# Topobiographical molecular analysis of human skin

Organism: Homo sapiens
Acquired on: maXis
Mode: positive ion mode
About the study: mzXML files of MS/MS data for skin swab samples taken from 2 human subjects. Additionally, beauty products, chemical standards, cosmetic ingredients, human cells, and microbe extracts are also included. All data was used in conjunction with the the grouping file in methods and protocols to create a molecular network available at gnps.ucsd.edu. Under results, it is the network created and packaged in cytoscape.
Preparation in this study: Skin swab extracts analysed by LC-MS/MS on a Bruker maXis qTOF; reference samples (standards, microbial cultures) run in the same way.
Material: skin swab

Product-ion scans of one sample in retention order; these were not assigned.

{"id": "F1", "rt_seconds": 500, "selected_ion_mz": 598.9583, "msms": {"97.0659": 0.324,"157.1227": 0.648,"177.1226": 0.338,"192.9399": 0.310,"206.1408": 0.324,"215.1636": 0.451,"264.1874": 0.324,"430.3065": 0.409,"487.3228": 0.310,"503.9796": 0.324,"517.2596": 0.380,"524.3513": 0.338,"533.3696": 0.324,"579.4777": 0.324,"589.3016": 0.310,"589.9377": 0.690,"590.4383": 0.591,"590.9459": 1.000,"591.4493": 0.394,"595.8644": 0.366,"596.4226": 0.394,"596.5065": 0.324}}

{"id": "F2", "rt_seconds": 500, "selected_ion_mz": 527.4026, "msms": {"109.1003": 0.056,"111.1086": 0.040,"173.1482": 0.047,"210.1911": 0.043,"229.1421": 0.091,"233.1752": 0.042,"252.1760": 0.045,"337.0897": 0.045,"362.9214": 0.042,"485.7962": 0.058,"493.3902": 0.067,"494.3840": 0.053,"519.3939": 0.042,"521.8503": 0.089,"523.3593": 0.042,"524.1601": 0.045,"524.3593": 0.678,"524.7566": 0.063,"524.8617": 1.000,"525.3617": 0.482,"525.8674": 0.168,"527.4074": 0.042}}

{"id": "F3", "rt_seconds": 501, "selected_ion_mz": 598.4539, "msms": {"157.1249": 0.126,"204.1645": 0.049,"215.1664": 0.140,"291.2347": 0.047,"320.2405": 0.050,"322.2325": 0.054,"331.2564": 0.078,"371.2292": 0.049,"377.7838": 0.083,"398.3802": 0.078,"425.3112": 0.058,"465.8517": 0.054,"589.9379": 0.186,"590.4376": 0.231,"590.9317": 0.060,"591.4368": 0.085,"592.4175": 0.109,"592.9007": 0.050,"596.3910": 0.060,"596.4609": 0.054,"596.5159": 0.118,"598.4518": 1.000}}

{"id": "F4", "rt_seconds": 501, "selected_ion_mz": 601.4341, "msms": {"129.9803": 0.082,"157.1211": 0.210,"206.1408": 0.086,"212.1586": 0.089,"216.8349": 0.082,"261.7076": 0.175,"273.2053": 0.140,"293.1971": 0.136,"303.9377": 0.086,"351.2414": 0.089,"365.1372": 0.163,"371.2464": 0.117,"524.3741": 0.101,"585.4275": 0.097,"589.9359": 0.210,"592.9174": 0.136,"593.4064": 0.093,"598.4528": 1.000,"598.7653": 0.086,"598.9551": 0.541,"599.4548": 0.591,"601.4376": 0.444}}

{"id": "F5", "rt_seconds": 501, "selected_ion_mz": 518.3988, "msms": {"115.0770": 0.089,"115.1105": 0.147,"117.0903": 0.181,"173.1532": 0.354,"175.1331": 0.099,"177.0904": 0.096,"185.1324": 0.113,"231.1962": 0.154,"233.1731": 0.137,"243.1727": 0.092,"251.1834": 0.092,"269.7199": 0.092,"298.7377": 0.094,"337.2623": 0.108,"356.7833": 0.113,"510.8930": 1.000,"511.3941": 0.614,"511.8938": 0.236,"513.3680": 0.419,"513.8711": 0.082,"514.3678": 0.087,"518.3940": 0.299}}

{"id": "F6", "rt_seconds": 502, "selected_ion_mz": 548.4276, "msms": {"115.1118": 0.139,"117.0937": 0.148,"173.1511": 0.131,"175.1298": 0.105,"203.0608": 0.105,"224.8711": 0.097,"231.1967": 0.169,"243.1728": 0.097,"267.1096": 0.110,"269.7194": 0.203,"272.1961": 0.101,"289.2327": 0.118,"298.7378": 0.165,"298.7709": 0.093,"423.0086": 0.118,"539.8427": 0.110,"539.9113": 0.823,"540.4178": 0.595,"541.9096": 0.097,"542.3910": 0.165,"542.8929": 0.110,"548.4224": 1.000}}

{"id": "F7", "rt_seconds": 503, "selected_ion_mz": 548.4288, "msms": {"115.1130": 0.169,"173.1536": 0.126,"231.1942": 0.123,"233.1796": 0.083,"241.1958": 0.069,"269.7169": 0.105,"289.2600": 0.046,"330.2423": 0.054,"336.7613": 0.045,"347.2782": 0.062,"357.2726": 0.050,"369.2495": 0.056,"513.3918": 0.045,"538.7904": 0.057,"539.9133": 0.433,"540.4169": 0.663,"540.9164": 0.225,"541.4265": 0.054,"542.3931": 0.337,"542.8932": 0.227,"543.3914": 0.062,"548.4254": 1.000}}

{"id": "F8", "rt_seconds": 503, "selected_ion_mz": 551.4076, "msms": {"115.1125": 0.300,"117.0913": 0.213,"173.1546": 0.342,"174.1570": 0.137,"231.1973": 0.228,"233.1707": 0.221,"241.1985": 0.152,"243.1793": 0.198,"272.1966": 0.144,"301.2172": 0.137,"539.9153": 0.441,"540.4144": 0.722,"540.9203": 0.194,"541.4232": 0.156,"542.3850": 0.285,"542.8955": 0.228,"543.3986": 0.148,"548.4260": 0.707,"548.4961": 0.122,"548.9275": 1.000,"549.4275": 0.506,"551.4023": 0.745}}

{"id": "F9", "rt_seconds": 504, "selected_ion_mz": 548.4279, "msms": {"117.0916": 0.080,"173.1518": 0.202,"175.1315": 0.039,"231.1954": 0.127,"232.1979": 0.046,"233.1717": 0.063,"269.7175": 0.147,"272.1943": 0.035,"289.2378": 0.061,"298.7397": 0.064,"299.2422": 0.038,"301.2116": 0.045,"327.7615": 0.082,"347.2770": 0.046,"539.9122": 0.859,"540.4146": 0.454,"540.9150": 0.198,"541.4168": 0.049,"542.3914": 0.211,"542.8942": 0.180,"543.3865": 0.037,"548.4271": 1.000}}

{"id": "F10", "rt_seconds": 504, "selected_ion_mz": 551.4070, "msms": {"115.1119": 0.184,"117.0922": 0.108,"173.1528": 0.250,"174.1565": 0.056,"175.1323": 0.083,"214.1572": 0.101,"231.1948": 0.094,"233.1738": 0.105,"243.1729": 0.069,"272.2003": 0.103,"289.2375": 0.100,"301.2160": 0.063,"539.9099": 0.481,"540.4150": 0.631,"540.9172": 0.306,"542.3909": 0.269,"542.8914": 0.209,"543.3928": 0.128,"548.4257": 0.488,"548.9283": 0.763,"549.4266": 0.227,"551.4070": 1.000}}

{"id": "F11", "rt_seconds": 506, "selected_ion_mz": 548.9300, "msms": {"115.1114": 0.099,"117.0907": 0.129,"173.1533": 0.270,"174.1578": 0.041,"175.1332": 0.095,"231.1952": 0.134,"233.1745": 0.054,"241.1988": 0.042,"243.1774": 0.048,"269.7172": 0.095,"272.1953": 0.072,"298.7391": 0.103,"299.2433": 0.058,"301.2195": 0.042,"327.7608": 0.045,"539.9126": 1.000,"540.4149": 0.500,"540.9174": 0.202,"541.4167": 0.072,"542.3894": 0.179,"542.8914": 0.120,"548.9278": 0.647}}

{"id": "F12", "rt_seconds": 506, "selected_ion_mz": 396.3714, "msms": {"95.0821": 0.163,"105.0707": 0.221,"109.1014": 0.145,"119.0856": 0.125,"133.1008": 0.403,"142.0770": 0.167,"145.1020": 0.369,"159.1156": 0.304,"165.1608": 0.122,"173.1324": 0.198,"203.1799": 0.129,"227.1769": 0.183,"241.1997": 0.289,"247.2406": 0.156,"255.2032": 0.156,"261.2576": 0.106,"275.2677": 0.133,"284.2436": 0.110,"287.2740": 0.106,"289.2852": 0.198,"394.3024": 0.122,"396.3699": 1.000}}

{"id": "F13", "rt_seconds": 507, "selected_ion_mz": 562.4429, "msms": {"173.1518": 0.081,"231.1929": 0.065,"283.7479": 0.077,"289.2455": 0.065,"312.7565": 0.055,"367.2486": 0.057,"367.3781": 0.057,"532.3583": 0.057,"540.9157": 0.093,"542.3825": 0.096,"550.3740": 0.060,"550.8859": 0.098,"551.3836": 0.096,"551.8741": 0.077,"553.9337": 0.184,"554.4324": 0.175,"558.8934": 0.062,"559.4007": 0.251,"559.8879": 0.127,"560.3729": 0.067,"560.3909": 0.129,"562.4430": 1.000}}

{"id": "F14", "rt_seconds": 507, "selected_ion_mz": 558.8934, "msms": {"115.1091": 0.078,"117.0906": 0.117,"135.1050": 0.081,"173.1517": 0.227,"222.1369": 0.126,"233.1731": 0.100,"247.0423": 0.091,"251.1606": 0.087,"280.1876": 0.272,"339.2104": 0.081,"347.1919": 0.081,"405.3284": 0.081,"435.2867": 0.078,"503.2954": 0.078,"505.3288": 0.078,"513.8472": 0.139,"550.3788": 0.541,"550.8728": 0.175,"551.3841": 0.110,"553.9288": 0.155,"555.4005": 0.178,"558.8909": 1.000}}

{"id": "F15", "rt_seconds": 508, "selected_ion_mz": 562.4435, "msms": {"115.1120": 0.084,"117.0900": 0.067,"173.1527": 0.134,"174.1532": 0.041,"231.1946": 0.073,"250.2099": 0.040,"289.2352": 0.048,"309.7133": 0.049,"338.1083": 0.054,"380.8990": 0.048,"404.0126": 0.040,"550.3798": 0.064,"550.8763": 0.067,"553.9246": 0.217,"554.4241": 0.199,"554.9844": 0.043,"558.8876": 0.048,"559.3887": 0.166,"559.8915": 0.174,"560.3704": 0.094,"560.8436": 0.056,"562.4425": 1.000}}

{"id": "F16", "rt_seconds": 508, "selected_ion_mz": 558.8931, "msms": {"115.1114": 0.113,"173.1506": 0.189,"175.1333": 0.135,"207.0154": 0.079,"231.1985": 0.223,"280.1850": 0.110,"309.0860": 0.115,"309.7067": 0.189,"338.2248": 0.104,"347.2808": 0.076,"424.1940": 0.090,"425.2899": 0.090,"454.8058": 0.087,"550.3745": 0.428,"550.8774": 0.253,"551.3815": 0.110,"551.8801": 0.121,"553.9288": 0.206,"554.4297": 0.107,"555.3856": 0.107,"555.9455": 0.082,"558.8903": 1.000}}

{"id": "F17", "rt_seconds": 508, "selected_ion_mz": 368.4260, "msms": {"95.0841": 0.021,"106.0642": 0.023,"107.9667": 0.023,"148.8652": 0.025,"189.1615": 0.020,"257.2275": 0.020,"281.1350": 0.021,"366.1406": 0.129,"368.4246": 1.000}}

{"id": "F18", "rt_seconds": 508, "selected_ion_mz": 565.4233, "msms": {"107.9667": 0.128,"115.0750": 0.075,"115.1112": 0.075,"133.0836": 0.075,"173.1550": 0.104,"280.2789": 0.087,"365.1429": 0.081,"371.2946": 0.125,"497.1165": 0.084,"539.9034": 0.157,"553.9296": 0.142,"554.4274": 0.119,"554.9326": 0.113,"561.8632": 0.148,"562.3720": 0.258,"562.4399": 0.617,"562.8657": 0.255,"562.9415": 1.000,"563.0320": 0.104,"563.3634": 0.119,"563.4430": 0.362,"565.4221": 0.623}}

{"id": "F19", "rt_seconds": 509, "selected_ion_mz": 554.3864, "msms": {"115.1117": 0.060,"173.1540": 0.197,"174.1558": 0.033,"185.1355": 0.031,"214.1542": 0.099,"231.1967": 0.054,"243.1754": 0.069,"272.1971": 0.098,"272.6982": 0.030,"289.2372": 0.027,"301.2166": 0.048,"301.7190": 0.036,"330.2382": 0.023,"542.3909": 0.158,"542.8919": 0.224,"543.3931": 0.195,"543.8931": 0.059,"550.9034": 0.734,"551.4055": 1.000,"551.9068": 0.714,"552.4070": 0.262,"554.3851": 0.421}}

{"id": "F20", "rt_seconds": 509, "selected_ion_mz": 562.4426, "msms": {"115.1093": 0.033,"117.0918": 0.055,"173.1526": 0.106,"231.1942": 0.042,"289.2377": 0.055,"347.2874": 0.046,"406.3216": 0.053,"539.9115": 0.052,"542.3962": 0.039,"550.3726": 0.108,"550.8825": 0.122,"551.3748": 0.076,"551.8722": 0.052,"553.9268": 0.241,"554.4275": 0.109,"554.9311": 0.109,"558.8944": 0.147,"559.3903": 0.253,"559.8876": 0.190,"560.3890": 0.063,"560.8698": 0.075,"562.4394": 1.000}}

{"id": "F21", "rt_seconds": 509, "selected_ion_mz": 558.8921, "msms": {"117.0922": 0.097,"173.1546": 0.120,"231.1940": 0.064,"251.1636": 0.047,"280.1825": 0.104,"309.2182": 0.056,"309.7014": 0.080,"347.2819": 0.050,"405.3186": 0.049,"539.2706": 0.059,"550.3752": 0.220,"550.8818": 0.314,"551.3738": 0.196,"553.9314": 0.155,"554.4294": 0.132,"555.3846": 0.158,"556.3856": 0.047,"558.8901": 1.000}}

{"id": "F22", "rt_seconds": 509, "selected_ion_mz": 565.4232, "msms": {"133.0859": 0.114,"173.1531": 0.159,"231.1916": 0.216,"243.1714": 0.080,"265.1412": 0.074,"289.2364": 0.116,"539.9135": 0.108,"540.4164": 0.111,"540.9096": 0.142,"542.3969": 0.116,"553.9279": 0.193,"554.4255": 0.247,"554.9349": 0.139,"561.8743": 0.185,"562.3699": 0.216,"562.4382": 0.557,"562.8731": 0.193,"562.9432": 0.926,"563.3773": 0.114,"563.4440": 0.384,"563.8881": 0.085,"565.4178": 1.000}}

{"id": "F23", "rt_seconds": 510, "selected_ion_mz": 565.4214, "msms": {"117.0910": 0.074,"173.1549": 0.120,"185.1389": 0.074,"231.1944": 0.122,"370.7968": 0.074,"425.4253": 0.071,"428.8481": 0.080,"441.6899": 0.068,"521.4044": 0.085,"539.9100": 0.148,"541.9150": 0.071,"553.9370": 0.197,"554.4404": 0.151,"554.9274": 0.165,"561.8723": 0.282,"562.3684": 0.154,"562.4437": 0.661,"562.7822": 0.080,"562.8663": 0.205,"562.9421": 1.000,"563.4435": 0.592,"565.4245": 0.581}}

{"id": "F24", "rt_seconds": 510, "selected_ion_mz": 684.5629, "msms": {"131.0730": 0.059,"133.0829": 0.123,"134.0925": 0.070,"195.1502": 0.070,"233.1680": 0.070,"263.0283": 0.065,"279.7267": 0.076,"283.1588": 0.062,"286.2754": 0.065,"299.2527": 0.073,"301.2853": 0.073,"314.0025": 0.065,"320.7320": 0.065,"341.3438": 0.073,"345.9019": 0.070,"436.8188": 0.076,"491.4455": 0.062,"655.1398": 0.062,"667.5328": 0.320,"668.5302": 0.205,"668.5630": 0.179,"684.5621": 1.000}}

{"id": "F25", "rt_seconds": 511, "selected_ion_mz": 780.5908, "msms": {"108.0845": 0.091,"131.0685": 0.078,"173.1535": 0.074,"187.1163": 0.115,"231.2016": 0.086,"233.1695": 0.099,"251.1260": 0.099,"275.2261": 0.078,"302.8092": 0.086,"302.9199": 0.095,"323.2616": 0.082,"337.1033": 0.123,"445.8406": 0.078,"514.8440": 0.086,"553.3794": 0.082,"580.7858": 0.082,"619.3982": 0.078,"742.5502": 0.078,"772.5788": 0.078,"773.0890": 0.082,"774.2504": 0.086,"780.5898": 1.000}}

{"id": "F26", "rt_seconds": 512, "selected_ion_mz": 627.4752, "msms": {"99.0801": 0.069,"109.1038": 0.069,"117.0970": 0.054,"157.1228": 0.145,"215.1625": 0.140,"293.6999": 0.071,"315.1907": 0.056,"447.3052": 0.059,"553.3840": 0.074,"553.8781": 0.074,"587.8691": 0.061,"602.9078": 0.066,"618.9580": 0.184,"619.1007": 0.066,"619.4656": 0.157,"619.9550": 0.120,"620.4606": 0.056,"621.9279": 0.103,"622.4395": 0.071,"624.9397": 0.071,"625.4474": 0.105,"627.4731": 1.000}}

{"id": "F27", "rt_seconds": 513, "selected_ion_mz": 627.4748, "msms": {"115.0834": 0.061,"157.1226": 0.180,"215.1636": 0.096,"233.1730": 0.066,"244.8484": 0.061,"261.7074": 0.063,"269.1772": 0.058,"297.2644": 0.068,"493.8812": 0.061,"600.9128": 0.071,"612.8341": 0.061,"618.9582": 0.147,"619.4608": 0.139,"619.9598": 0.081,"621.4376": 0.182,"621.9298": 0.124,"622.9410": 0.063,"624.5452": 0.114,"625.3224": 0.063,"625.4341": 0.119,"625.9254": 0.094,"627.4747": 1.000}}

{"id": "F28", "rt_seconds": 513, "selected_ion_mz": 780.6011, "msms": {"101.0590": 0.078,"115.1184": 0.085,"117.0902": 0.109,"126.0930": 0.082,"160.1398": 0.085,"173.1517": 0.126,"232.1988": 0.095,"233.1753": 0.071,"243.1807": 0.092,"265.1088": 0.071,"299.7238": 0.078,"329.8288": 0.078,"338.1090": 0.068,"365.1391": 0.075,"390.2094": 0.095,"521.3647": 0.085,"553.1965": 0.078,"774.5483": 0.071,"774.5871": 0.071,"777.0348": 0.075,"778.6111": 0.071,"780.5914": 1.000}}

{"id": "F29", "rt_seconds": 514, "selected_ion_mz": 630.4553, "msms": {"116.0816": 0.088,"117.0916": 0.081,"117.1100": 0.088,"157.1245": 0.096,"205.1059": 0.081,"206.1351": 0.081,"209.0053": 0.085,"215.1636": 0.088,"307.7556": 0.119,"353.2229": 0.088,"428.2182": 0.088,"618.3985": 0.100,"618.9557": 0.150,"619.4548": 0.273,"619.9636": 0.123,"621.4479": 0.142,"621.9400": 0.146,"627.4753": 1.000,"627.6089": 0.085,"627.9759": 0.861,"628.4706": 0.285,"630.4490": 0.461}}

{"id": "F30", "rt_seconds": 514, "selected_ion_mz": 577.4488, "msms": {"101.0950": 0.058,"115.1117": 0.048,"117.0903": 0.067,"173.1527": 0.145,"214.1536": 0.046,"231.1953": 0.072,"233.1765": 0.072,"249.2064": 0.046,"298.7417": 0.074,"301.7157": 0.065,"327.7513": 0.046,"330.2408": 0.064,"385.7975": 0.046,"553.3652": 0.044,"568.9335": 0.542,"569.4313": 0.277,"569.9351": 0.113,"570.4384": 0.124,"571.4246": 0.175,"571.9078": 0.136,"575.4017": 0.051,"577.4482": 1.000}}

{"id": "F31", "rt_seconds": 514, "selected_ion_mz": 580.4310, "msms": {"115.1128": 0.199,"117.0926": 0.116,"161.1049": 0.074,"173.1519": 0.196,"231.1950": 0.086,"269.7193": 0.116,"272.1886": 0.110,"273.1651": 0.080,"327.2070": 0.098,"385.7984": 0.077,"568.9337": 0.365,"569.4385": 0.365,"569.9370": 0.172,"571.4056": 0.321,"571.9029": 0.110,"572.4014": 0.083,"572.9162": 0.131,"577.4472": 0.570,"577.5320": 0.125,"577.9481": 0.771,"578.4496": 0.321,"580.4275": 1.000}}

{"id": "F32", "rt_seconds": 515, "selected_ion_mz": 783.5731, "msms": {"115.1120": 0.109,"117.0880": 0.122,"173.1563": 0.132,"174.1638": 0.132,"175.1254": 0.069,"223.1337": 0.076,"231.1900": 0.102,"233.1778": 0.112,"272.9220": 0.073,"299.2321": 0.086,"301.2267": 0.089,"337.1044": 0.119,"423.3666": 0.112,"582.4111": 0.073,"621.4136": 0.083,"644.5524": 0.073,"773.0782": 0.089,"780.0754": 0.079,"780.5950": 0.871,"781.0970": 1.000,"781.5939": 0.432,"783.5725": 0.938}}

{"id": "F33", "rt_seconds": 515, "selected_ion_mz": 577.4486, "msms": {"115.1111": 0.052,"117.0906": 0.078,"159.1377": 0.050,"173.1535": 0.128,"175.1320": 0.027,"231.1976": 0.050,"232.1964": 0.031,"233.1756": 0.055,"269.7175": 0.082,"270.2195": 0.061,"272.1965": 0.032,"291.2137": 0.032,"298.7391": 0.043,"328.7609": 0.037,"347.2763": 0.040,"568.9344": 0.427,"569.4330": 0.267,"569.9377": 0.150,"571.4138": 0.099,"571.9086": 0.070,"572.4177": 0.038,"577.4474": 1.000}}

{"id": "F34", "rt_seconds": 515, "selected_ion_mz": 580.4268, "msms": {"115.1122": 0.102,"117.0904": 0.115,"159.1375": 0.062,"173.1537": 0.168,"214.1550": 0.056,"231.1955": 0.070,"233.1760": 0.100,"269.7172": 0.091,"299.2430": 0.066,"568.9331": 0.229,"569.4371": 0.367,"569.9387": 0.379,"570.4390": 0.080,"571.4100": 0.252,"571.9158": 0.139,"572.4182": 0.071,"572.9146": 0.056,"577.4457": 0.564,"577.9478": 0.574,"578.0729": 0.054,"578.4520": 0.283,"580.4247": 1.000}}

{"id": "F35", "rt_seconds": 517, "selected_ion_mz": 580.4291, "msms": {"115.1119": 0.116,"117.0909": 0.053,"173.1536": 0.242,"214.1568": 0.054,"231.1960": 0.109,"232.1981": 0.052,"233.1736": 0.078,"269.7188": 0.076,"272.1952": 0.078,"298.7410": 0.097,"301.2177": 0.047,"327.7609": 0.045,"568.9343": 0.335,"569.4355": 0.290,"569.9367": 0.128,"571.4109": 0.155,"571.9128": 0.077,"572.4127": 0.048,"577.4467": 0.682,"577.9500": 0.708,"578.4506": 0.338,"580.4259": 1.000}}

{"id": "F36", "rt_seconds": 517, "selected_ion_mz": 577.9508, "msms": {"115.1117": 0.093,"117.0901": 0.080,"173.1534": 0.251,"175.1323": 0.055,"231.1963": 0.070,"232.1979": 0.044,"233.1739": 0.047,"243.1785": 0.039,"269.7211": 0.078,"289.2377": 0.033,"298.7419": 0.072,"327.7598": 0.054,"330.2374": 0.047,"356.7798": 0.034,"568.9332": 0.573,"569.4350": 0.353,"569.9367": 0.157,"570.4384": 0.065,"571.4116": 0.152,"571.9142": 0.084,"572.4167": 0.036,"577.9487": 1.000}}

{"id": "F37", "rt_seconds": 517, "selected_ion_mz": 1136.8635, "msms": {"101.0610": 0.029,"117.0906": 0.078,"173.1513": 0.066,"179.1101": 0.029,"223.1099": 0.034,"232.2049": 0.031,"289.2382": 0.020,"301.2093": 0.031,"327.8279": 0.031,"338.1055": 0.028,"347.2836": 0.031,"1119.8470": 0.034,"1134.7013": 0.031,"1136.8605": 1.000}}

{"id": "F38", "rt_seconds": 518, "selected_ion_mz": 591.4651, "msms": {"115.1102": 0.063,"116.1138": 0.051,"173.1522": 0.117,"231.1958": 0.057,"252.1604": 0.038,"270.2189": 0.040,"365.1469": 0.047,"568.9304": 0.087,"569.5707": 0.038,"571.9076": 0.036,"579.4050": 0.044,"579.8932": 0.068,"582.9514": 0.090,"583.4517": 0.112,"587.9091": 0.127,"588.4069": 0.104,"588.9106": 0.103,"589.3881": 0.081,"589.4160": 0.093,"589.7365": 0.036,"589.8870": 0.040,"591.4651": 1.000}}

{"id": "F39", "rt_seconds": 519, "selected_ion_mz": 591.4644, "msms": {"115.1110": 0.060,"117.0906": 0.073,"173.1544": 0.111,"174.1522": 0.025,"231.1956": 0.060,"232.1973": 0.029,"233.1737": 0.044,"289.2398": 0.031,"341.7807": 0.031,"365.1347": 0.043,"568.9258": 0.041,"571.5081": 0.025,"579.8933": 0.038,"582.9499": 0.096,"583.4519": 0.083,"583.9615": 0.064,"587.9090": 0.096,"588.4112": 0.174,"588.9135": 0.103,"589.4130": 0.087,"589.8852": 0.048,"591.4630": 1.000}}

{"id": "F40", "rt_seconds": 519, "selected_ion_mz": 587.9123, "msms": {"86.0116": 0.074,"109.1038": 0.046,"115.1139": 0.060,"116.1116": 0.059,"173.1554": 0.120,"174.1569": 0.041,"232.1958": 0.055,"281.1872": 0.041,"289.2376": 0.078,"338.2311": 0.067,"338.7272": 0.041,"483.3801": 0.055,"569.4494": 0.051,"579.3986": 0.284,"579.9012": 0.185,"580.3845": 0.060,"582.9471": 0.162,"583.4496": 0.084,"583.9470": 0.063,"584.4084": 0.087,"585.4417": 0.046,"587.9121": 1.000}}

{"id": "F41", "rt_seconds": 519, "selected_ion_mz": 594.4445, "msms": {"173.1531": 0.050,"175.1331": 0.057,"231.1954": 0.044,"232.1897": 0.057,"243.1745": 0.056,"343.2650": 0.042,"568.9399": 0.053,"569.9287": 0.042,"571.9062": 0.049,"582.9451": 0.075,"583.4534": 0.173,"583.9462": 0.086,"584.4468": 0.052,"590.8930": 0.096,"591.3918": 0.107,"591.4612": 1.000,"591.8926": 0.072,"591.9650": 0.911,"592.3794": 0.043,"592.4666": 0.523,"592.5593": 0.046,"594.4418": 0.704}}

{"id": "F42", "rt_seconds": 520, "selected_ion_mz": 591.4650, "msms": {"115.0761": 0.021,"115.1120": 0.049,"117.0905": 0.032,"173.1554": 0.061,"174.1545": 0.025,"251.1701": 0.029,"313.1960": 0.024,"347.2806": 0.021,"463.3594": 0.022,"568.9285": 0.055,"569.4338": 0.028,"571.4122": 0.022,"579.8919": 0.047,"580.4003": 0.032,"582.9489": 0.147,"583.4510": 0.062,"587.9085": 0.042,"588.4153": 0.124,"588.9148": 0.115,"589.4155": 0.058,"589.9146": 0.030,"591.4619": 1.000}}

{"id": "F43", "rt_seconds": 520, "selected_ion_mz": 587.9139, "msms": {"115.1107": 0.124,"117.0913": 0.048,"173.1526": 0.126,"231.1964": 0.067,"289.2369": 0.045,"309.2072": 0.088,"347.2776": 0.067,"399.8193": 0.045,"405.3158": 0.059,"463.3574": 0.043,"568.9174": 0.043,"569.4391": 0.071,"579.3984": 0.113,"579.9017": 0.107,"579.9530": 0.042,"580.3994": 0.081,"580.8892": 0.060,"582.9453": 0.218,"583.4504": 0.100,"584.4112": 0.100,"584.9146": 0.056,"587.9125": 1.000}}

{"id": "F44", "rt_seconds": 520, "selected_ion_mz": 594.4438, "msms": {"115.1117": 0.156,"117.0904": 0.060,"173.1555": 0.164,"231.1979": 0.057,"269.7164": 0.043,"291.2163": 0.057,"347.2754": 0.059,"521.4191": 0.056,"568.9333": 0.075,"569.9420": 0.046,"571.9094": 0.105,"582.9523": 0.203,"583.4580": 0.190,"583.9460": 0.124,"584.4440": 0.055,"590.8893": 0.117,"591.0039": 0.049,"591.3859": 0.147,"591.4630": 0.903,"591.9662": 1.000,"592.4677": 0.438,"594.4434": 0.717}}

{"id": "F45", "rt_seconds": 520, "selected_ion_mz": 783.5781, "msms": {"99.0801": 0.075,"115.1110": 0.100,"117.0915": 0.265,"173.1531": 0.221,"174.1588": 0.057,"175.1348": 0.109,"231.1954": 0.113,"232.1995": 0.078,"233.1754": 0.148,"347.2808": 0.049,"388.2717": 0.075,"582.3978": 0.117,"582.9037": 0.057,"772.0845": 0.078,"773.0723": 0.126,"780.0970": 0.068,"780.5934": 1.000,"780.6965": 0.049,"780.9527": 0.058,"781.0945": 0.920,"781.5962": 0.725,"783.5748": 0.907}}

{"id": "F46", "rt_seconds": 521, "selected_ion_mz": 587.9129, "msms": {"115.1125": 0.036,"117.0883": 0.038,"173.1538": 0.120,"231.1989": 0.065,"233.1772": 0.055,"243.1774": 0.051,"289.2395": 0.033,"309.2097": 0.043,"338.7270": 0.041,"365.1374": 0.033,"568.9355": 0.077,"579.4041": 0.111,"579.8962": 0.213,"580.4023": 0.092,"582.9453": 0.087,"583.2214": 0.037,"583.4505": 0.072,"583.9122": 0.034,"583.9608": 0.039,"584.4084": 0.145,"584.9048": 0.058,"587.9109": 1.000}}

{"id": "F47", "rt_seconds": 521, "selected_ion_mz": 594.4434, "msms": {"115.1122": 0.052,"173.1529": 0.140,"174.1513": 0.039,"228.2048": 0.031,"289.2322": 0.065,"311.2356": 0.032,"347.2714": 0.032,"568.9310": 0.083,"569.4390": 0.073,"582.9497": 0.165,"583.4559": 0.246,"583.9506": 0.045,"584.4460": 0.047,"590.8925": 0.104,"590.9581": 0.032,"591.3954": 0.167,"591.4626": 0.639,"591.8990": 0.076,"591.9634": 1.000,"592.3951": 0.065,"592.4657": 0.465,"594.4426": 0.859}}

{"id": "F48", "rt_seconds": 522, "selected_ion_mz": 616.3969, "msms": {"131.0729": 0.095,"231.1638": 0.084,"263.2088": 0.087,"269.7157": 0.087,"272.1964": 0.080,"288.8443": 0.095,"491.3615": 0.080,"529.9801": 0.103,"561.8814": 0.084,"570.4249": 0.103,"582.4032": 1.000,"582.4904": 0.099,"582.8986": 0.449,"583.3995": 0.221,"583.9017": 0.099,"600.1772": 0.080,"612.8785": 0.106,"613.4568": 0.182,"613.5120": 0.084,"613.9688": 0.095,"614.3881": 0.087,"614.4620": 0.084}}

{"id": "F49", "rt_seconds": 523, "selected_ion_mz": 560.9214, "msms": {"115.0765": 0.068,"115.1117": 0.394,"116.1167": 0.057,"117.0913": 0.423,"173.1538": 1.000,"174.1560": 0.116,"175.1333": 0.538,"203.1684": 0.050,"204.1543": 0.071,"231.1960": 0.334,"232.1960": 0.065,"233.1741": 0.569,"234.1792": 0.050,"261.2019": 0.060,"289.2370": 0.053,"291.2156": 0.257,"349.2559": 0.112,"407.3004": 0.097,"425.3141": 0.046,"465.3414": 0.083,"483.3484": 0.054,"523.3832": 0.047}}

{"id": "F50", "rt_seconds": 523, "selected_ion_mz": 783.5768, "msms": {"115.1112": 0.128,"117.0896": 0.089,"145.1218": 0.031,"173.1517": 0.185,"174.1578": 0.083,"175.1330": 0.038,"231.1944": 0.054,"233.1744": 0.035,"243.1758": 0.029,"255.2331": 0.031,"269.7222": 0.031,"298.7402": 0.030,"347.2769": 0.046,"365.1351": 0.109,"582.9072": 0.033,"772.0809": 0.030,"772.5772": 0.049,"773.0923": 0.032,"780.5939": 1.000,"781.0942": 0.786,"781.5974": 0.528,"783.5735": 0.716}}

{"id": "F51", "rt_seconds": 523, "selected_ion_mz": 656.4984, "msms": {"115.0770": 0.103,"151.0197": 0.103,"157.1199": 0.137,"159.1417": 0.201,"215.1620": 0.192,"339.2820": 0.098,"385.2922": 0.098,"401.2876": 0.111,"447.7691": 0.115,"535.0267": 0.098,"567.8446": 0.098,"582.4008": 0.141,"582.8931": 0.171,"641.9097": 0.111,"647.9884": 0.205,"648.4868": 0.162,"650.0756": 0.167,"653.4836": 0.115,"653.9072": 0.103,"654.4543": 0.192,"654.9783": 0.103,"656.4927": 1.000}}

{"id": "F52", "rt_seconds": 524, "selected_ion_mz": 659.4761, "msms": {"79.0361": 0.102,"107.9708": 0.086,"112.1189": 0.086,"115.0770": 0.102,"157.1239": 0.135,"206.1465": 0.094,"261.1870": 0.094,"290.7261": 0.098,"291.2178": 0.090,"495.2586": 0.098,"551.3288": 0.098,"582.3976": 0.135,"585.3989": 0.102,"647.9803": 0.176,"648.4840": 0.180,"648.9680": 0.114,"651.4603": 0.090,"656.4935": 1.000,"656.9922": 0.478,"657.3346": 0.098,"657.4968": 0.425,"659.4690": 0.490}}

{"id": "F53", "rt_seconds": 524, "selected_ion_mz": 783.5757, "msms": {"115.1109": 0.061,"117.0904": 0.040,"173.1521": 0.137,"174.1562": 0.026,"175.1332": 0.037,"231.1947": 0.080,"232.1988": 0.029,"241.2106": 0.022,"289.2351": 0.030,"298.7400": 0.024,"365.1327": 0.046,"366.1384": 0.026,"369.2699": 0.035,"545.3614": 0.023,"772.0795": 0.023,"773.0616": 0.026,"773.5993": 0.034,"780.5936": 0.791,"781.0283": 0.027,"781.0951": 1.000,"781.5978": 0.471,"783.5720": 0.639}}

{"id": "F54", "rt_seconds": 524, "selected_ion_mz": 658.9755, "msms": {"99.0799": 0.148,"115.0783": 0.194,"153.0912": 0.089,"157.1231": 0.143,"158.1286": 0.089,"175.1357": 0.118,"176.1317": 0.156,"215.1649": 0.097,"255.0318": 0.118,"260.1788": 0.101,"292.7294": 0.093,"293.6997": 0.089,"350.2843": 0.097,"495.2623": 0.093,"582.4088": 0.186,"582.9014": 0.089,"583.4014": 0.173,"647.9865": 0.097,"655.9615": 0.101,"656.4932": 1.000,"656.9974": 0.835,"658.9714": 0.709}}

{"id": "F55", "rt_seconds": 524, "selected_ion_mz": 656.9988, "msms": {"117.0937": 0.108,"129.0864": 0.108,"157.1239": 0.192,"175.1357": 0.192,"215.1626": 0.172,"239.1267": 0.108,"348.7789": 0.108,"373.1699": 0.103,"385.7706": 0.113,"390.2524": 0.103,"411.2133": 0.148,"430.4053": 0.113,"582.9103": 0.123,"583.4047": 0.113,"647.9794": 0.148,"648.4810": 0.291,"648.9852": 0.217,"649.4772": 0.113,"653.6793": 0.133,"654.4561": 0.167,"655.2154": 0.118,"656.9951": 1.000}}

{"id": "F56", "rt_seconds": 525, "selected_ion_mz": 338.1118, "msms": {"303.2171": 1.000}}

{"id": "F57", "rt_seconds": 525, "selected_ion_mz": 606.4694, "msms": {"115.1117": 0.069,"117.0914": 0.102,"173.1568": 0.074,"175.1348": 0.043,"214.1557": 0.039,"231.1963": 0.038,"233.1699": 0.070,"254.2862": 0.038,"269.7175": 0.066,"270.2173": 0.057,"283.2623": 0.038,"357.2773": 0.039,"366.1366": 0.054,"414.8164": 0.046,"597.8024": 0.043,"597.9537": 0.239,"598.4540": 0.302,"598.9628": 0.075,"599.4557": 0.093,"600.4304": 0.067,"604.4547": 0.041,"606.4678": 1.000}}

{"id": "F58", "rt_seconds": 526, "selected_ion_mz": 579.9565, "msms": {"115.0732": 0.056,"115.1118": 0.112,"117.0898": 0.124,"173.1537": 0.120,"174.1559": 0.048,"231.1944": 0.060,"233.1744": 0.072,"243.1771": 0.074,"269.7196": 0.098,"270.2209": 0.048,"272.1945": 0.046,"298.7375": 0.057,"568.9337": 0.460,"569.4346": 0.496,"569.9343": 0.134,"570.4465": 0.047,"571.4101": 0.248,"571.9135": 0.168,"572.4167": 0.052,"577.4470": 1.000,"577.9465": 0.633,"578.4500": 0.217}}

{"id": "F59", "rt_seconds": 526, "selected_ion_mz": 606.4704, "msms": {"115.1117": 0.068,"117.0906": 0.030,"173.1553": 0.088,"175.1316": 0.021,"231.1961": 0.024,"233.1737": 0.043,"269.7168": 0.026,"272.1964": 0.021,"298.7418": 0.036,"327.7624": 0.026,"328.7596": 0.021,"347.2792": 0.018,"356.7816": 0.025,"369.2604": 0.021,"539.9188": 0.022,"597.9543": 0.266,"598.4556": 0.101,"598.9578": 0.047,"599.4564": 0.033,"600.4313": 0.053,"600.9327": 0.033,"606.4684": 1.000}}

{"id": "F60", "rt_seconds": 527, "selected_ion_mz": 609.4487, "msms": {"115.1120": 0.168,"117.0913": 0.089,"173.1533": 0.210,"174.1578": 0.080,"175.1338": 0.080,"231.1910": 0.088,"243.1754": 0.073,"269.7196": 0.071,"311.2182": 0.066,"328.2563": 0.078,"347.2767": 0.068,"369.2601": 0.075,"597.9529": 0.336,"598.4593": 0.226,"598.9605": 0.075,"600.4318": 0.151,"600.9354": 0.131,"601.4380": 0.082,"606.4684": 0.976,"606.9699": 1.000,"607.4714": 0.621,"609.4481": 0.891}}

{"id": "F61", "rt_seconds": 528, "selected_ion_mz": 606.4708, "msms": {"115.1112": 0.067,"117.0916": 0.045,"173.1539": 0.123,"175.1315": 0.022,"214.1528": 0.021,"231.1955": 0.061,"233.1753": 0.041,"243.1808": 0.015,"269.7195": 0.041,"298.7412": 0.044,"327.7608": 0.021,"385.8043": 0.017,"386.3049": 0.019,"429.2813": 0.015,"540.4117": 0.015,"597.9539": 0.248,"598.4560": 0.132,"598.9579": 0.057,"600.4324": 0.059,"600.9361": 0.046,"601.4341": 0.016,"606.4683": 1.000}}

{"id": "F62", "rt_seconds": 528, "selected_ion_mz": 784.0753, "msms": {"115.1122": 0.151,"117.0915": 0.057,"173.1533": 0.162,"175.1327": 0.075,"214.1568": 0.039,"231.1955": 0.083,"233.1741": 0.038,"289.2364": 0.034,"365.1365": 0.145,"366.1386": 0.037,"367.1419": 0.030,"370.2609": 0.032,"387.2696": 0.029,"545.3583": 0.030,"772.5850": 0.042,"780.5923": 0.583,"781.0956": 1.000,"781.2593": 0.030,"781.5952": 0.790,"782.0966": 0.259,"782.2326": 0.036,"784.0743": 0.456}}

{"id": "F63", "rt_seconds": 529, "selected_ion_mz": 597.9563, "msms": {"115.1113": 0.126,"117.0913": 0.084,"141.1118": 0.061,"173.1528": 0.432,"174.1546": 0.069,"175.1315": 0.110,"231.1951": 0.327,"232.1976": 0.061,"233.1746": 0.127,"241.2014": 0.160,"243.1743": 0.097,"250.1998": 0.073,"269.7184": 0.223,"272.1953": 0.063,"289.2350": 0.106,"291.2135": 0.086,"298.7404": 0.167,"299.2442": 0.083,"327.7596": 0.117,"328.2638": 0.157,"414.8249": 0.062,"597.9564": 1.000}}
